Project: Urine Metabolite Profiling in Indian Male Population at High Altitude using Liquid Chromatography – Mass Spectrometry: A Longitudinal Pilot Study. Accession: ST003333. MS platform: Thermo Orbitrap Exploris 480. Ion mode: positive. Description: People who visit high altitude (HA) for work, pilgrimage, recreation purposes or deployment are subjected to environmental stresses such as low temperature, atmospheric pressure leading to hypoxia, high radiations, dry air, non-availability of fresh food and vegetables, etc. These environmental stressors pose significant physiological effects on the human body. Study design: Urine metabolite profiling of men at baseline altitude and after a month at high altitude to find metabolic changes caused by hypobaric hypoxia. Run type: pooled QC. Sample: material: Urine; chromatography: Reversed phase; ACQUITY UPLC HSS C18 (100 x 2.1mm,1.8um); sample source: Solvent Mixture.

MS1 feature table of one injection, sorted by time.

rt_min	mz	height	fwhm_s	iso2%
3.93	358.1140	1.8e7	5	-
3.93	380.0959	9.2e6	5	-
3.93	715.2201	3.9e6	4	-
3.93	471.1731	3.1e6	5	-
3.93	737.2021	2.4e6	4	-
3.93	580.2147	2.3e6	4	-
3.93	396.0699	2.1e6	5	-
3.93	403.1719	1.9e6	5	-
3.95	177.9994	3.1e6	7	-
3.95	595.2004	2.6e6	4	-
3.95	438.1979	2.5e6	14	-
3.95	278.1061	2.5e6	6	-
3.95	197.1288	2.3e6	5	-
3.97	238.0939	8.5e6	5	-
3.97	382.1365	7.8e6	5	-
3.97	263.1395	6.0e6	5	-
3.97	287.1607	3.4e6	5	-
3.97	309.1426	2.9e6	5	-
3.97	384.1660	2.2e6	4	-
3.97	263.1031	2.1e6	6	-
3.98	357.1048	1.3e7	5	-
3.98	750.6731	7.4e6	5	-
3.98	281.1071	3.2e6	4	-
3.98	230.1027	2.3e6	6	-
3.98	162.0552	2.2e6	8	-
3.98	344.2075	2.1e6	5	-
4.00	296.1359	1.0e7	5	-
4.00	297.1814	9.7e6	5	-
4.00	271.0752	6.9e6	5	-
4.00	754.5929	3.8e6	4	-
4.00	351.0322	2.7e6	4	-
4.00	754.3423	2.6e6	3	-
4.00	167.0566	2.1e6	5	-
4.01	316.2236	1.9e7	5	-
4.01	213.0986	9.6e6	4	-
4.01	180.0869	6.4e6	7	-
4.01	185.1036	6.2e6	4	-
4.01	326.1101	5.4e6	4	-
4.01	229.1187	5.3e6	6	-
4.01	328.2237	5.2e6	6	-
4.01	281.1864	4.2e6	6	-
4.01	314.1604	3.7e6	4	-
4.01	397.1113	3.2e6	4	-
4.01	276.0541	2.5e6	4	-
4.01	1155.4571	2.3e6	4	-
4.01	261.0908	2.1e6	5	-
4.01	231.1708	1.9e6	5	-
4.03	297.1450	1.6e7	6	-
4.03	288.1447	1.4e7	5	-
4.03	456.7258	4.8e6	5	-
4.03	376.1722	3.3e6	6	-
4.03	821.2928	3.1e6	4	-
4.05	223.1445	9.3e6	4	-
4.05	447.2169	4.1e6	4	-
4.05	285.1273	3.5e6	6	-
4.05	361.1725	3.5e6	6	-
4.05	187.1444	3.1e6	5	-
4.05	1106.4801	2.5e6	4	-
4.05	198.1128	2.4e6	6	-
4.05	241.1187	2.2e6	4	-
4.06	313.1280	9.6e6	4	-
4.06	332.1709	4.6e6	6	-
4.06	425.1901	3.9e6	4	-
4.06	181.0854	3.5e6	4	-
4.06	1141.9985	3.3e6	4	-
4.06	310.0926	3.0e6	6	-
4.06	334.1130	2.7e6	5	-
4.08	533.2397	1.5e7	5	4
4.08	551.2093	5.6e6	5	-
4.08	670.2210	3.8e6	4	-
4.08	201.1237	3.6e6	6	-
4.08	243.1343	3.5e6	4	-
4.08	432.1709	2.5e6	4	-
4.10	605.2197	1.8e7	4	-
4.10	255.1344	1.6e7	5	-
4.10	183.0654	7.6e6	5	-
4.10	165.0549	7.3e6	5	-
4.10	327.0692	7.3e6	6	-
4.10	359.0979	5.7e6	5	-
4.10	381.0799	4.8e6	5	-
4.10	238.1078	4.7e6	5	-
4.10	412.1656	4.1e6	5	-
4.10	156.0115	3.8e6	4	-
4.11	174.0222	5.9e6	5	-
4.11	482.1700	4.4e6	4	-
4.11	742.2058	3.9e6	3	-
4.11	101.0598	3.4e6	5	-
4.11	137.0599	3.1e6	5	-
4.11	693.9831	2.7e6	4	-
4.13	334.1866	9.4e6	5	-
4.13	115.0755	6.4e6	5	-
4.13	160.0971	6.2e6	6	-
4.13	173.0811	5.1e6	5	-
4.13	155.0705	4.9e6	5	-
4.13	200.0379	4.2e6	4	-
4.13	329.0808	3.4e6	4	-
4.13	253.1300	3.4e6	4	-
4.14	162.0222	3.5e6	5	-
4.14	397.1978	3.0e6	6	-
4.14	171.0654	2.4e6	6	-
4.14	263.1030	2.2e6	4	-
4.16	224.1285	1.1e7	4	-
4.16	225.1350	5.8e6	5	-
4.16	151.1232	5.5e6	5	-
4.16	273.1450	3.2e6	6	-
4.16	618.7847	2.2e6	7	-
4.18	362.1565	1.2e7	5	-
4.18	197.0560	6.2e6	4	-
4.18	346.2230	5.2e6	5	-
4.18	292.0855	4.0e6	5	-
4.18	197.0812	3.6e6	5	-
4.18	683.6518	3.3e6	6	-
4.18	459.1731	3.3e6	5	-
4.18	256.0755	3.1e6	5	-
4.18	322.0709	3.1e6	5	-
4.18	230.1867	2.8e6	8	-
4.18	324.1197	2.4e6	7	-
4.18	344.1459	2.1e6	5	-
4.19	158.0814	1.3e7	5	-
4.19	167.1182	6.3e6	5	-
4.19	186.1261	6.1e6	5	-
4.19	190.1077	5.3e6	5	-
4.19	391.2324	5.0e6	5	-
4.19	334.1615	4.8e6	5	-
4.19	267.0980	4.5e6	4	-
4.19	320.2072	4.4e6	5	-
4.19	436.2299	4.0e6	5	-
4.19	179.0706	3.4e6	6	-
4.19	172.0971	3.3e6	11	-
4.19	412.1822	3.2e6	5	-
4.19	346.1137	2.8e6	6	-
4.19	286.1290	2.7e6	5	-
4.19	337.0594	2.4e6	4	-
4.19	374.1089	2.3e6	5	-
4.19	369.2503	2.3e6	5	-
4.19	389.1200	2.2e6	4	-
4.19	223.0847	2.2e6	5	-
4.19	307.0923	2.1e6	3	-
4.19	157.0862	2.0e6	8	-
4.19	445.1824	2.0e6	4	-
4.21	332.1346	9.8e6	4	-
4.21	390.1403	4.7e6	6	-
4.21	139.1232	4.1e6	5	-
4.21	433.1463	3.5e6	5	-
4.21	266.0334	3.2e6	5	-
4.21	190.0898	3.1e6	8	-
4.21	314.0923	2.9e6	4	-
4.21	187.1444	2.8e6	6	-
4.21	422.1666	2.6e6	4	-
4.21	241.1187	2.5e6	5	-
4.21	375.1406	2.1e6	4	-
4.22	121.0286	1.7e7	3	-
4.22	143.1181	9.6e6	7	-
4.22	231.1343	9.0e6	6	-
4.22	368.1460	6.9e6	5	-
4.22	489.1184	6.6e6	5	-
4.22	394.1140	4.0e6	5	-
4.22	218.0816	2.6e6	5	-
4.22	392.1195	2.5e6	4	-
4.24	262.0748	1.1e7	4	-
4.24	418.1352	4.7e6	4	-
4.24	492.1847	4.1e6	4	-
4.24	313.1036	3.9e6	5	-
4.24	234.0799	3.2e6	6	-
4.24	193.0975	3.0e6	4	-
4.24	307.1657	2.7e6	5	-
4.24	302.0673	2.1e6	4	-
4.24	286.1402	1.9e6	5	-
4.26	247.1293	1.9e7	5	-
4.26	297.1814	1.2e7	7	-
4.26	183.1018	6.8e6	5	-
4.26	724.3340	5.7e6	4	-
4.26	195.1131	4.6e6	5	-
4.26	273.1450	4.3e6	5	-
4.26	385.1250	4.2e6	4	-
4.26	418.1730	4.0e6	4	-
4.26	368.0983	4.0e6	4	-
4.26	165.0913	3.9e6	7	-
4.26	301.0494	3.5e6	4	-
4.26	743.3411	3.4e6	4	-
4.26	355.1870	2.6e6	5	-
4.27	277.1188	1.1e7	5	-
4.27	409.2091	6.0e6	4	-
4.27	170.0814	5.0e6	5	-
4.27	299.1243	4.1e6	5	-
4.27	301.0858	3.8e6	4	-
4.27	427.2447	2.5e6	9	-
4.27	340.2237	2.4e6	5	-
4.27	370.1140	2.1e6	5	-
4.27	228.1346	2.1e6	5	-
4.29	318.1916	1.2e7	4	-
4.29	253.1188	1.2e7	4	-
4.29	245.1500	1.1e7	4	-
4.29	661.8030	1.1e7	5	-
4.29	195.0655	6.2e6	5	-
4.29	215.0918	5.9e6	5	-
4.29	508.2300	4.9e6	4	-
4.29	441.2241	3.9e6	5	-
4.29	197.0811	3.6e6	7	-
4.29	285.1449	3.5e6	5	-
